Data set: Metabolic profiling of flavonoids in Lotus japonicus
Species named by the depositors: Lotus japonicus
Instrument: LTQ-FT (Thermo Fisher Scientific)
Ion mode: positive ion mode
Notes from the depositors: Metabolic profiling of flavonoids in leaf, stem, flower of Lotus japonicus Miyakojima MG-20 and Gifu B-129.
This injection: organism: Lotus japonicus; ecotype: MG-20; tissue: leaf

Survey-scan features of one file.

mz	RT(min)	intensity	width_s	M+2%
272.1924	26.23	4.1e4	14	-
300.2028	26.25	2.5e4	9	-
267.2369	26.25	2.4e4	8	-
295.2684	26.33	6.7e4	7	-
294.2609	26.33	2.2e4	10	-
328.2342	26.34	4.9e4	18	-
376.0338	26.39	1.9e4	20	-
252.2179	26.41	9.4e4	36	-
250.2103	26.41	4.0e4	19	-
440.1505	26.42	2.8e4	8	-
376.0336	26.45	1.8e4	16	-
448.1944	26.47	3.9e4	9	-
267.2369	26.49	2.5e4	12	-
540.9492	26.49	2.3e4	53	-
272.1924	26.50	4.7e4	9	-
300.2028	26.50	2.7e4	15	-
481.1336	26.56	5.7e4	9	-
595.1683	26.56	2.2e4	7	-
297.0981	26.56	1.7e4	9	-
476.1783	26.58	8.3e4	9	-
328.2342	26.60	4.6e4	6	-
284.2078	26.61	4.8e4	47	-
252.2179	26.63	9.1e4	13	-
272.1923	26.63	4.6e4	8	-
605.1851	26.63	3.5e4	9	-
828.2600	26.64	2.1e4	8	-
272.1924	26.77	4.7e4	6	-
250.2103	26.77	4.6e4	19	-
1119.7327	26.77	1.8e4	23	-
280.0169	26.78	2.7e4	9	-
317.1219	26.78	2.0e4	9	-
763.2093	26.80	2.9e4	8	-
376.0338	26.80	2.3e4	45	-
434.2039	26.80	2.2e4	9	-
399.1666	26.82	2.5e4	10	-
407.0651	26.82	1.7e4	9	-
439.1593	26.83	5.4e4	8	-
567.1623	26.83	2.3e4	9	-
272.1924	26.85	4.7e4	6	-
1118.7296	26.85	3.1e4	22	-
300.2028	26.88	2.9e4	19	-
378.0307	26.88	2.1e4	127	-
252.2179	26.90	9.9e4	10	-
295.2684	26.90	7.6e4	28	-
440.1506	26.91	1.5e4	9	-
389.2186	26.93	9.0e4	8	-
381.1171	26.93	2.5e4	9	-
411.2006	26.93	2.2e4	8	-
284.2078	26.94	4.4e4	21	-
294.2609	26.94	2.1e4	7	-
376.1617	26.96	3.1e4	8	-
305.1583	26.99	2.7e4	20	-
295.2684	27.04	6.9e4	10	-
250.2103	27.05	4.2e4	33	-
300.2028	27.08	2.1e4	7	-
763.2093	27.10	4.0e4	8	-
305.1583	27.10	3.2e4	36	-
271.1853	27.10	1.8e4	15	-
272.1924	27.12	5.1e4	16	-
261.1319	27.15	2.7e4	58	-
271.1854	27.16	1.8e4	6	-
294.2608	27.21	2.3e4	13	-
271.1853	27.26	1.9e4	13	-
272.1924	27.29	5.0e4	15	-
349.0908	27.29	3.1e4	9	-
425.1799	27.29	2.2e4	9	-
283.1763	27.29	1.5e4	43	-
344.1353	27.31	5.7e4	10	-
420.2245	27.31	3.0e4	8	-
346.1145	27.32	5.3e4	5	-
284.2078	27.34	4.4e4	7	-
440.1505	27.37	1.7e4	9	-
368.0967	27.40	5.5e4	11	-
411.1391	27.41	2.0e4	9	-
363.1412	27.43	7.1e4	10	-
294.2610	27.43	2.0e4	8	-
619.1663	27.45	3.5e4	9	-
295.2684	27.46	6.7e4	20	-
252.2179	27.48	8.8e4	58	-
919.2773	27.48	2.0e4	8	-
272.1924	27.51	5.3e4	31	-
284.2079	27.51	4.3e4	9	-
633.1457	27.56	2.8e4	8	-
300.2029	27.56	2.7e4	42	-
423.2418	27.56	2.2e4	9	-
284.2078	27.57	4.1e4	9	-
513.7868	27.57	1.5e4	9	-
295.2684	27.59	6.8e4	6	-
250.2104	27.59	4.4e4	12	-
342.8603	27.59	2.1e4	8	-
420.2246	27.62	4.5e4	8	-
381.1342	27.62	2.1e4	11	-
425.1800	27.64	5.5e4	9	-
328.2343	27.65	4.1e4	23	-
271.1854	27.65	2.0e4	34	-
295.2684	27.67	6.8e4	22	-
506.1891	27.67	1.9e4	8	-
941.2596	27.70	1.9e4	8	-
305.1583	27.71	2.8e4	42	-
440.1505	27.73	6.9e4	8	-
